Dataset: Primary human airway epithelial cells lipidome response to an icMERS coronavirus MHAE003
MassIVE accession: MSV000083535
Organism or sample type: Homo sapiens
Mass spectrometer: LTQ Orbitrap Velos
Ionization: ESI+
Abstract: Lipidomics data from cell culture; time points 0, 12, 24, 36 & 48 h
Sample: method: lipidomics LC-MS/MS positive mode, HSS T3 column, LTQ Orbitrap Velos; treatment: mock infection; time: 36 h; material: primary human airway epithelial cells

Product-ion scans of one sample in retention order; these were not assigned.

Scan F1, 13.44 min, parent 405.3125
170.118 | 100 / 169.115 | 37 / 387.321 | 36 / 265.217 | 13 / 237.224 | 6 / 347.291 | 5 / 386.383 | 4 / 155.053 | 4 / 388.308 | 4 / 349.241 | 4 / 331.234 | 4 / 247.106 | 4 / 279.214 | 4 / 359.241 | 3 / 369.286 | 3 / 330.257 | 3 / 348.243 | 3 / 396.698 | 3 / 306.266 | 3 / 345.243 | 3 / 307.215 | 2 / 277.254 | 2 / 123.053 | 2 / 360.247 | 2 / 377.296 | 2 / 373.230 | 2

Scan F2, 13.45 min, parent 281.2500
263.250 | 100 / 245.207 | 34 / 123.096 | 13 / 235.270 | 9 / 207.194 | 7 / 221.225 | 6 / 169.121 | 6 / 264.221 | 6 / 225.219 | 6 / 179.120 | 5 / 205.185 | 5 / 223.182 | 4 / 97.127 | 4 / 181.167 | 3 / 137.154 | 3 / 239.224 | 3 / 165.107 | 3 / 197.192 | 3 / 161.140 | 3 / 109.091 | 3 / 183.129 | 3 / 153.092 | 3 / 163.129 | 3 / 189.206 | 3 / 155.121 | 3 / 211.003 | 2 / 224.200 | 2 / 127.071 | 2

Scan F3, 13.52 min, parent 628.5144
516.456 | 100 / 489.451 | 23 / 515.515 | 10 / 474.547 | 5 / 517.115 | 5 / 140.081 | 4 / 377.334 | 4 / 611.536 | 2 / 610.453 | 2

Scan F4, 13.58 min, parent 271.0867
253.227 | 100 / 235.240 | 54 / 225.185 | 31 / 215.172 | 24 / 243.265 | 23 / 229.155 | 15 / 252.209 | 14 / 254.248 | 14 / 213.161 | 13 / 197.154 | 13 / 234.226 | 11 / 201.229 | 10 / 211.229 | 9 / 169.192 | 8 / 187.161 | 8 / 155.153 | 7 / 227.273 | 7 / 149.168 | 7 / 236.288 | 6 / 151.130 | 6 / 135.156 | 6 / 217.267 | 5 / 124.167 | 5 / 109.135 | 4 / 125.136 | 4 / 175.148 | 4 / 239.231 | 3 / 242.096 | 3

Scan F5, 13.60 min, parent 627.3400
515.482 | 100 / 609.493 | 87 / 567.551 | 31 / 488.452 | 30 / 526.747 | 27 / 426.441 | 27 / 527.532 | 27 / 326.207 | 24 / 487.439 | 24 / 569.514 | 23 / 582.663 | 23 / 541.499 | 23 / 595.562 | 21 / 473.562 | 20 / 472.441 | 17 / 618.572 | 17 / 292.209 | 15 / 540.393 | 14 / 581.976 | 14 / 610.562 | 14 / 385.390 | 13 / 564.276 | 13 / 474.511 | 13 / 244.178 | 12 / 553.441 | 12 / 374.345 | 11 / 597.641 | 11 / 425.680 | 10

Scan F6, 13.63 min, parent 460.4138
348.300 | 100 / 321.267 | 32 / 404.219 | 18 / 442.340 | 12 / 443.289 | 9 / 140.140 | 9 / 397.228 | 8 / 347.325 | 8 / 416.391 | 8 / 415.332 | 7 / 403.335 | 5 / 349.314 | 4 / 388.260 | 4 / 425.266 | 3 / 338.159 | 3 / 414.409 | 2

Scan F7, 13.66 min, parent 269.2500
251.173 | 100 / 233.199 | 79 / 127.046 | 26 / 123.091 | 25 / 109.088 | 21 / 223.174 | 18 / 137.073 | 18 / 155.083 | 18 / 205.176 | 17 / 191.112 | 16 / 163.121 | 9 / 177.221 | 8 / 215.204 | 7 / 251.876 | 7 / 149.082 | 7 / 97.072 | 7 / 119.076 | 5 / 95.076 | 5 / 151.103 | 5 / 147.020 | 5 / 225.144 | 4 / 165.122 | 4 / 193.173 | 4 / 207.172 | 4 / 209.227 | 3 / 111.109 | 3 / 121.073 | 3 / 141.046 | 2

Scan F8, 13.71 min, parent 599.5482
487.492 | 100 / 460.471 | 60 / 486.492 | 10 / 348.316 | 6 / 140.115 | 4 / 488.563 | 3

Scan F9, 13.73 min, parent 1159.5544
591.318 | 100 / 307.111 | 57 / 1116.730 | 40 / 1025.233 | 39 / 1039.854 | 35 / 697.037 | 32 / 242.092 | 31 / 1103.658 | 27 / 1115.705 | 25 / 889.500 | 24 / 1083.516 | 22 / 957.461 | 21 / 1127.969 | 21 / 761.646 | 21 / 643.684 | 20 / 1113.795 | 18 / 1074.826 | 17 / 1152.141 | 17 / 807.908 | 15 / 713.582 | 15 / 1082.344 | 15 / 674.361 | 14 / 741.665 | 14 / 363.264 | 13 / 915.518 | 12 / 825.751 | 9 / 321.266 | 8 / 306.126 | 6

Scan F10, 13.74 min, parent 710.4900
133.086 | 100 / 278.219 | 44 / 277.216 | 34 / 279.222 | 28 / 233.190 | 27 / 134.089 | 27 / 610.237 | 25 / 654.225 | 24 / 234.193 | 24 / 165.091 | 17 / 90.063 | 16 / 121.064 | 15 / 147.080 | 13 / 131.070 | 11 / 177.113 | 10 / 235.197 | 8 / 135.091 | 7 / 653.235 | 7 / 166.094 | 6 / 178.116 | 6 / 649.881 | 5 / 167.090 | 4 / 604.797 | 4 / 390.968 | 4

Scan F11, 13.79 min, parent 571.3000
326.170 | 100 / 286.120 | 86 / 285.133 | 73 / 325.189 | 64 / 134.978 | 62 / 327.172 | 61 / 328.184 | 49 / 287.109 | 29 / 265.096 | 26 / 266.114 | 26 / 136.028 | 24 / 553.412 | 16 / 329.198 | 15 / 458.293 | 13 / 173.032 | 11 / 284.207 | 11 / 283.151 | 10 / 459.304 | 9 / 267.138 | 8 / 552.463 | 8 / 174.060 | 8 / 159.005 | 6 / 511.371 | 5 / 554.416 | 5 / 191.064 | 4 / 476.374 | 4 / 513.439 | 4 / 539.420 | 4

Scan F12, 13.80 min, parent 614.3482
501.391 | 100 / 502.430 | 51 / 596.542 | 45 / 595.656 | 33 / 597.444 | 29 / 605.202 | 28 / 458.441 | 18 / 569.512 | 17 / 357.085 | 17 / 474.531 | 16 / 599.673 | 15 / 551.472 | 12 / 359.115 | 12 / 557.642 | 11 / 556.524 | 8 / 475.442 | 8 / 558.466 | 8 / 459.441 | 8 / 554.462 | 7 / 358.043 | 7 / 579.426 | 7 / 541.719 | 6 / 533.490 | 6 / 355.184 | 6 / 578.571 | 6 / 461.530 | 5 / 606.056 | 5 / 354.130 | 5

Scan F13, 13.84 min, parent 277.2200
259.211 | 100 / 193.091 | 18 / 221.137 | 13 / 233.201 | 9 / 203.119 | 7 / 149.072 | 6 / 231.159 | 6 / 219.163 | 5 / 135.058 | 5 / 191.122 | 5 / 165.135 | 4 / 179.097 | 4 / 207.130 | 4 / 235.175 | 4 / 217.117 | 3 / 147.108 | 3 / 177.138 | 3 / 189.099 | 3 / 137.171 | 3 / 151.135 | 3 / 175.113 | 3 / 249.148 | 2 / 123.150 | 2 / 241.246 | 2

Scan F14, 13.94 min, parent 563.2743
545.550 | 100 / 518.409 | 56 / 544.485 | 46 / 450.422 | 45 / 505.475 | 43 / 554.158 | 39 / 451.392 | 34 / 546.490 | 28 / 393.460 | 21 / 555.117 | 17 / 517.461 | 17 / 394.452 | 16 / 487.505 | 16 / 531.464 | 16 / 527.590 | 14 / 503.474 | 13 / 323.359 | 13 / 365.373 | 13 / 504.458 | 12 / 195.058 | 11 / 479.384 | 10 / 486.320 | 10 / 363.105 | 10 / 475.488 | 9 / 392.389 | 9 / 369.292 | 8 / 506.400 | 8 / 507.284 | 8

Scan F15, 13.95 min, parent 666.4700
133.086 | 100 / 278.219 | 48 / 277.216 | 37 / 134.089 | 31 / 233.190 | 26 / 279.222 | 26 / 234.193 | 21 / 177.112 | 20 / 165.091 | 19 / 121.065 | 18 / 90.063 | 17 / 147.080 | 13 / 166.094 | 12 / 178.115 | 10 / 122.068 | 8 / 209.117 | 8 / 131.070 | 8 / 148.084 | 7 / 235.195 | 7 / 582.383 | 6 / 135.090 | 6 / 564.376 | 6 / 175.096 | 5 / 191.107 | 5 / 91.064 | 4 / 167.097 | 4 / 149.095 | 4 / 321.243 | 4

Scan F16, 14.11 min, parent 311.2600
293.239 | 100 / 275.231 | 16 / 266.220 | 14 / 123.056 | 10 / 237.170 | 8 / 265.223 | 7 / 165.173 | 6 / 255.063 | 5 / 294.154 | 4 / 219.121 | 4 / 209.197 | 4 / 269.247 | 4 / 211.234 | 3 / 195.210 | 3 / 109.090 | 3 / 251.185 | 3 / 181.049 | 3 / 151.100 | 3 / 137.135 | 3 / 279.203 | 3 / 257.301 | 3 / 247.225 | 3 / 179.178 | 2 / 197.158 | 2 / 283.276 | 2 / 111.055 | 2 / 292.261 | 2 / 153.116 | 2

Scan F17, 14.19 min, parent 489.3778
377.309 | 100 / 335.275 | 17 / 471.378 | 15 / 433.238 | 12 / 474.423 | 8 / 376.401 | 4 / 223.177 | 4 / 431.206 | 4 / 472.245 | 4 / 417.398 | 3 / 378.355 | 3 / 429.381 | 3 / 415.331 | 2

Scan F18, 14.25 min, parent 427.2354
409.361 | 100 / 269.143 | 60 / 382.384 | 32 / 315.232 | 29 / 410.426 | 23 / 408.430 | 20 / 381.287 | 19 / 287.277 | 15 / 369.294 | 14 / 371.312 | 13 / 364.340 | 12 / 367.331 | 12 / 391.421 | 11 / 395.361 | 11 / 353.288 | 9 / 259.182 | 9 / 297.261 | 9 / 305.193 | 9 / 185.143 | 8 / 339.256 | 8 / 129.122 | 8 / 159.145 | 7 / 363.314 | 7 / 325.293 | 7 / 323.300 | 6 / 257.161 | 6 / 327.277 | 6 / 286.329 | 5

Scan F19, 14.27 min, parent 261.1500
243.233 | 100 / 205.020 | 19 / 149.087 | 19 / 203.194 | 13 / 191.213 | 11 / 215.150 | 11 / 217.239 | 11 / 177.120 | 11 / 139.101 | 9 / 185.227 | 7 / 187.236 | 7 / 218.270 | 6 / 201.126 | 6 / 163.190 | 6 / 123.096 | 5 / 233.161 | 5 / 135.159 | 5 / 242.203 | 5 / 225.285 | 4 / 189.163 | 4 / 159.133 | 4 / 173.205 | 3 / 141.057 | 3 / 243.987 | 3 / 179.213 | 2 / 162.074 | 2 / 176.099 | 2

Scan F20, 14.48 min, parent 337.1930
319.288 | 100 / 281.121 | 63 / 309.181 | 44 / 301.297 | 14 / 291.192 | 13 / 279.245 | 10 / 209.197 | 8 / 277.303 | 6 / 225.246 | 6 / 263.286 | 5 / 292.278 | 5 / 191.203 | 5 / 215.156 | 5 / 195.149 | 4 / 283.198 | 4 / 295.232 | 4 / 253.206 | 4 / 179.183 | 4 / 305.291 | 3 / 249.169 | 3 / 193.193 | 3 / 245.264 | 3 / 320.199 | 3 / 165.201 | 3 / 163.036 | 3 / 197.150 | 3 / 177.194 | 3 / 151.136 | 3

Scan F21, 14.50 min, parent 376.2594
358.279 | 100 / 293.213 | 28 / 302.257 | 14 / 359.289 | 11 / 331.259 | 9 / 334.350 | 8 / 357.259 | 7 / 316.276 | 7 / 333.238 | 6 / 330.293 | 6 / 98.122 | 6 / 292.201 | 6 / 209.099 | 5 / 340.262 | 4 / 344.297 | 4 / 205.192 | 4 / 318.307 | 4 / 313.280 | 4 / 341.266 | 4 / 320.234 | 4 / 317.264 | 3 / 210.187 | 3 / 254.214 | 3 / 329.399 | 2 / 246.195 | 2 / 253.248 | 2 / 303.206 | 2 / 222.254 | 2

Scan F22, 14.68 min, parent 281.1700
207.100 | 100 / 263.257 | 47 / 206.102 | 47 / 205.089 | 27 / 151.104 | 14 / 245.240 | 13 / 149.073 | 10 / 150.030 | 9 / 264.249 | 6 / 223.210 | 5 / 235.278 | 5 / 123.039 | 5 / 179.142 | 4 / 221.193 | 4 / 181.134 | 4 / 224.228 | 3 / 239.193 | 3 / 253.173 | 3 / 180.227 | 3 / 225.197 | 3 / 262.203 | 2 / 169.127 | 2

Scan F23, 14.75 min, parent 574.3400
556.422 | 100 / 557.395 | 74 / 461.339 | 54 / 515.488 | 50 / 462.517 | 48 / 516.425 | 41 / 514.442 | 32 / 555.531 | 23 / 489.403 | 23 / 529.528 | 21 / 491.464 | 21 / 542.550 | 19 / 455.460 | 19 / 565.561 | 17 / 539.545 | 17 / 292.214 | 15 / 538.557 | 15 / 444.319 | 14 / 497.501 | 14 / 470.762 | 14 / 477.346 | 13 / 336.193 | 13 / 389.357 | 13 / 490.423 | 13 / 487.696 | 11 / 473.425 | 11 / 502.463 | 11 / 434.459 | 11

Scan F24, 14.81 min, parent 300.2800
300.277 | 100 / 140.143 | 54 / 263.733 | 17 / 141.147 | 3 / 264.235 | 3 / 149.016 | 2 / 123.117 | 1 / 205.078 | 1

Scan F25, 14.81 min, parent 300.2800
140.099 | 100 / 263.815 | 46 / 282.259 | 9 / 283.333 | 6 / 291.752 | 5 / 141.150 | 3 / 272.219 | 3 / 256.257 | 2 / 144.086 | 2

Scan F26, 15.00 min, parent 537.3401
520.232 | 100 / 504.114 | 42 / 519.495 | 34 / 424.330 | 18 / 492.311 | 13 / 282.027 | 11 / 281.019 | 11 / 425.370 | 8 / 518.598 | 6 / 477.339 | 5 / 479.432 | 5 / 474.716 | 4 / 313.329 | 4 / 505.408 | 3 / 501.433 | 3 / 478.343 | 3 / 409.302 | 3 / 408.369 | 2 / 399.369 | 2 / 481.318 | 2 / 484.133 | 2 / 259.043 | 2 / 528.487 | 2

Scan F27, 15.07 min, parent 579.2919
301.199 | 100 / 302.198 | 79 / 562.542 | 23 / 563.526 | 18 / 571.304 | 11 / 561.652 | 10 / 184.091 | 7 / 536.499 | 6 / 182.176 | 6 / 467.540 | 5 / 522.455 | 4 / 535.498 | 4 / 545.549 | 4 / 548.542 | 4 / 451.441 | 4 / 572.225 | 4 / 521.429 | 4 / 363.276 | 3 / 520.535 | 3 / 478.398 | 3 / 303.058 | 3 / 544.436 | 2 / 517.653 | 2 / 399.334 | 2 / 402.385 | 2 / 528.018 | 2 / 505.485 | 2 / 519.671 | 2

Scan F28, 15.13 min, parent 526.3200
453.208 | 100 / 209.094 | 16 / 285.158 | 10 / 517.379 | 8 / 453.915 | 5 / 509.387 | 4 / 508.671 | 3 / 191.076 | 3

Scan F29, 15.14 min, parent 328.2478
311.251 | 100 / 310.300 | 69 / 255.213 | 50 / 140.154 | 10 / 292.236 | 7 / 272.197 | 6 / 236.235 | 5 / 313.279 | 4 / 293.308 | 4 / 283.291 | 4 / 230.284 | 3 / 268.239 | 3 / 312.142 | 3 / 271.255 | 3 / 188.214 | 3 / 244.267 | 2 / 240.238 | 2 / 118.070 | 2 / 270.289 | 2

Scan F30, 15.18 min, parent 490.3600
361.211 | 100 / 431.216 | 94 / 133.086 | 71 / 104.107 | 61 / 473.336 | 47 / 360.209 | 44 / 165.091 | 37 / 279.223 | 33 / 134.089 | 27 / 277.215 | 24 / 278.221 | 23 / 378.256 | 22 / 121.065 | 21 / 166.094 | 20 / 233.191 | 15 / 178.116 | 15 / 167.095 | 14 / 359.204 | 14 / 209.118 | 14 / 135.090 | 13 / 177.112 | 13 / 210.120 | 12 / 234.193 | 9 / 122.068 | 9 / 211.122 | 8 / 377.257 | 8 / 91.064 | 7 / 461.223 | 7

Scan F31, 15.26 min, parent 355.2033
287.131 | 100 / 299.120 | 36 / 231.078 | 22 / 337.280 | 7 / 281.257 | 4

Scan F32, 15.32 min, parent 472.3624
427.385 | 100 / 428.341 | 68 / 315.234 | 39 / 316.216 | 17 / 428.949 | 5 / 417.323 | 3 / 360.305 | 2 / 361.282 | 2

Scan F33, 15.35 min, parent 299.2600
199.055 | 100 / 282.230 | 94 / 281.167 | 63 / 239.171 | 29 / 271.235 | 26 / 243.210 | 22 / 149.000 | 21 / 257.226 | 10 / 264.326 | 9 / 270.299 | 9 / 241.271 | 8 / 253.154 | 8 / 177.097 | 5 / 215.181 | 5 / 255.254 | 5 / 230.997 | 5 / 225.200 | 4 / 207.180 | 4 / 263.250 | 4 / 158.974 | 4 / 199.851 | 3 / 229.133 | 3 / 212.218 | 3 / 246.289 | 2 / 197.134 | 2 / 217.128 | 2 / 227.270 | 2 / 237.184 | 2

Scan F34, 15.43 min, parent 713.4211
216.097 | 100 / 499.393 | 87 / 581.478 | 61 / 298.237 | 41 / 416.333 | 17 / 538.401 | 9 / 159.061 | 6 / 242.121 | 4 / 695.613 | 4 / 677.508 | 3 / 459.393 | 3 / 678.586 | 3 / 367.345 | 2 / 525.421 | 2 / 500.205 | 2

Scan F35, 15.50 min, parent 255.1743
237.192 | 100 / 195.151 | 80 / 219.196 | 28 / 227.263 | 24 / 238.106 | 10 / 199.223 | 10 / 236.220 | 8 / 197.252 | 7 / 185.191 | 7 / 181.110 | 7 / 213.208 | 6 / 123.110 | 5 / 157.202 | 5 / 127.112 | 5 / 113.127 | 4 / 135.135 | 4 / 137.165 | 4 / 211.269 | 4 / 95.082 | 4 / 151.179 | 4 / 141.155 | 3 / 196.149 | 3 / 125.144 | 3 / 153.186 | 3 / 149.169 | 3 / 171.178 | 3 / 220.187 | 3 / 139.121 | 3

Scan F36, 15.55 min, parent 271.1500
121.065 | 100 / 165.091 | 44 / 133.086 | 21 / 271.151 | 8 / 147.080 | 7 / 209.117 | 7 / 93.070 | 6 / 177.112 | 2 / 183.101 | 2

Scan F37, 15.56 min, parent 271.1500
165.077 | 100 / 209.108 | 51 / 177.102 | 37 / 89.066 | 28 / 133.067 | 27 / 183.093 | 17 / 227.121 | 9 / 121.060 | 9 / 253.127 | 8 / 147.076 | 3

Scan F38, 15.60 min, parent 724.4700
103.039 | 100 / 104.042 | 16 / 277.216 | 14 / 278.219 | 12 / 233.190 | 11 / 234.193 | 9 / 147.065 | 8 / 121.065 | 7 / 165.091 | 7 / 147.080 | 5 / 133.086 | 4 / 105.043 | 4 / 279.222 | 3 / 166.094 | 3 / 235.117 | 2 / 122.068 | 2 / 148.084 | 2

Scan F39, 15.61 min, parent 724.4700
706.565 | 100 / 235.141 | 39 / 278.191 | 37 / 277.226 | 37 / 707.549 | 33 / 594.419 | 28 / 279.155 | 25 / 322.254 | 21 / 321.263 | 21 / 236.132 | 20 / 191.072 | 11 / 323.211 | 11 / 280.145 | 10 / 593.357 | 10 / 233.161 | 9 / 595.415 | 8 / 234.209 | 8 / 705.649 | 8 / 324.203 | 6 / 209.098 | 5 / 412.280 | 5 / 367.220 | 5 / 237.122 | 5 / 368.238 | 5 / 175.078 | 5 / 192.076 | 5 / 411.327 | 5 / 255.162 | 4

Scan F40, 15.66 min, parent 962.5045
777.505 | 100 / 493.343 | 84 / 945.656 | 23 / 944.984 | 8 / 209.164 | 7 / 944.036 | 4 / 227.200 | 3

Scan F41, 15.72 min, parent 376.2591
358.288 | 100 / 293.230 | 31 / 302.216 | 17 / 359.260 | 15 / 357.313 | 11 / 331.311 | 10 / 320.280 | 8 / 340.362 | 6 / 330.320 | 5 / 313.235 | 5 / 348.336 | 4 / 292.164 | 4 / 329.324 | 4 / 209.112 | 4 / 316.186 | 4 / 344.262 | 4 / 254.262 | 4 / 303.193 | 3 / 341.313 | 3 / 318.326 | 3 / 274.190 | 3 / 234.141 | 3 / 98.118 | 3 / 151.136 | 3 / 251.311 | 2 / 332.316 | 2 / 317.261 | 2 / 195.090 | 2

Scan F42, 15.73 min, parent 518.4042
363.336 | 100 / 364.347 | 47 / 389.354 | 23 / 500.427 | 18 / 390.416 | 16 / 444.418 | 13 / 503.466 | 9 / 501.413 | 8 / 446.431 | 8 / 473.400 | 6 / 406.316 | 4 / 462.473 | 4 / 486.469 | 3 / 455.253 | 3 / 460.488 | 3 / 379.381 | 2 / 459.452 | 2 / 509.921 | 2 / 483.373 | 2

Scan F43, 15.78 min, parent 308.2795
291.359 | 100 / 290.289 | 64 / 272.300 | 18 / 251.215 | 12 / 250.280 | 11 / 266.305 | 9 / 252.242 | 9 / 277.878 | 9 / 124.131 | 8 / 224.066 | 7 / 137.131 | 6 / 238.300 | 6 / 168.139 | 5 / 210.149 | 5 / 234.178 | 5 / 262.175 | 5 / 233.210 | 4 / 280.304 | 4 / 292.335 | 4 / 150.170 | 4 / 185.239 | 3 / 220.276 | 3 / 138.095 | 3 / 253.116 | 3 / 123.133 | 3 / 264.236 | 3 / 222.998 | 3 / 196.168 | 3

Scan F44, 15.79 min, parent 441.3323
423.401 | 100 / 385.266 | 57 / 424.302 | 47 / 422.765 | 34 / 381.347 | 30 / 396.390 | 26 / 378.366 | 21 / 409.351 | 19 / 383.342 | 18 / 325.369 | 17 / 395.419 | 17 / 339.302 | 16 / 355.359 | 16 / 321.311 | 15 / 406.486 | 15 / 367.360 | 14 / 309.370 | 13 / 343.369 | 12 / 394.232 | 12 / 413.388 | 11 / 319.348 | 11 / 283.258 | 9 / 405.369 | 8 / 368.752 | 8 / 399.414 | 8 / 370.386 | 7 / 269.255 | 7 / 407.327 | 7

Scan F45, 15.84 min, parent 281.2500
263.245 | 100 / 245.238 | 28 / 223.196 | 18 / 225.193 | 11 / 207.164 | 7 / 165.146 | 7 / 179.122 | 7 / 221.219 | 6 / 123.072 | 5 / 193.151 | 5 / 264.184 | 5 / 137.118 | 4 / 181.160 | 4 / 211.183 | 4 / 197.237 | 4 / 109.077 | 4 / 151.106 | 4 / 239.161 | 4 / 111.085 | 4 / 153.103 | 4 / 155.098 | 4 / 205.182 | 4 / 149.160 | 4 / 224.061 | 3 / 167.110 | 3 / 253.256 | 3 / 139.127 | 3 / 175.208 | 2

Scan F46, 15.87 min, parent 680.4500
662.469 | 100 / 663.501 | 52 / 235.098 | 45 / 277.213 | 42 / 278.198 | 41 / 550.371 | 37 / 279.150 | 28 / 322.237 | 27 / 236.087 | 26 / 321.221 | 23 / 551.359 | 20 / 323.193 | 18 / 280.157 | 14 / 549.415 | 13 / 577.445 | 12 / 578.395 | 11 / 191.035 | 10 / 233.134 | 10 / 234.198 | 10 / 324.151 | 10 / 237.069 | 8 / 368.239 | 7 / 367.239 | 7 / 255.163 | 7 / 209.072 | 7 / 192.035 | 6 / 165.071 | 6 / 175.047 | 6

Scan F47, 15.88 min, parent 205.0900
149.051 | 100 / 135.043 | 66 / 187.199 | 43 / 163.164 | 38 / 177.221 | 25 / 149.970 | 10 / 147.037 | 9 / 95.081 | 7 / 123.116 | 6 / 119.124 | 6 / 164.078 | 6 / 107.083 | 5 / 159.180 | 5 / 161.147 | 5 / 137.015 | 4 / 131.113 | 4 / 175.177 | 4 / 134.129 | 2

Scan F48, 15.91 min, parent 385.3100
268.259 | 100 / 273.165 | 57 / 228.077 | 41 / 272.175 | 38 / 367.269 | 35 / 227.073 | 34 / 340.319 | 17 / 271.230 | 12 / 329.279 | 10 / 339.151 | 9 / 325.279 | 7 / 368.275 | 6 / 219.199 | 5 / 349.330 | 5 / 297.166 | 5 / 263.153 | 4 / 265.119 | 4 / 366.369 | 4 / 247.195 | 4 / 327.247 | 4 / 315.268 | 3 / 357.338 | 3 / 341.277 | 3 / 353.310 | 3 / 322.287 | 3 / 281.314 | 3 / 229.185 | 3 / 285.220 | 3

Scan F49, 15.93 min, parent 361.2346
343.287 | 100 / 305.251 | 26 / 191.174 | 12 / 243.182 | 12 / 149.058 | 11 / 303.323 | 11 / 325.298 | 9 / 319.280 | 9 / 315.285 | 8 / 277.243 | 8 / 344.266 | 8 / 235.163 | 8 / 109.109 | 7 / 233.238 | 7 / 259.150 | 6 / 333.273 | 6 / 151.145 | 6 / 217.278 | 6 / 291.207 | 6 / 237.198 | 5 / 298.308 | 5 / 301.199 | 5 / 329.190 | 5 / 123.078 | 5 / 177.135 | 5 / 239.156 | 5 / 263.142 | 4 / 289.169 | 4

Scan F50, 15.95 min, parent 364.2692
319.182 | 100 / 346.270 | 18 / 263.136 | 13 / 345.326 | 5 / 347.226 | 5 / 308.180 | 3

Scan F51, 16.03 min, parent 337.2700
319.293 | 100 / 292.268 | 24 / 281.141 | 19 / 301.258 | 17 / 191.155 | 7 / 291.276 | 6 / 245.239 | 5 / 209.239 | 5 / 279.265 | 5 / 277.259 | 4 / 109.060 | 4 / 283.241 | 3 / 295.304 | 3 / 151.106 | 3 / 195.217 | 3 / 276.259 | 3 / 320.156 | 3 / 179.195 | 3 / 137.047 | 3 / 149.162 | 3 / 165.037 | 2 / 163.155 | 2 / 221.243 | 2 / 189.204 | 2
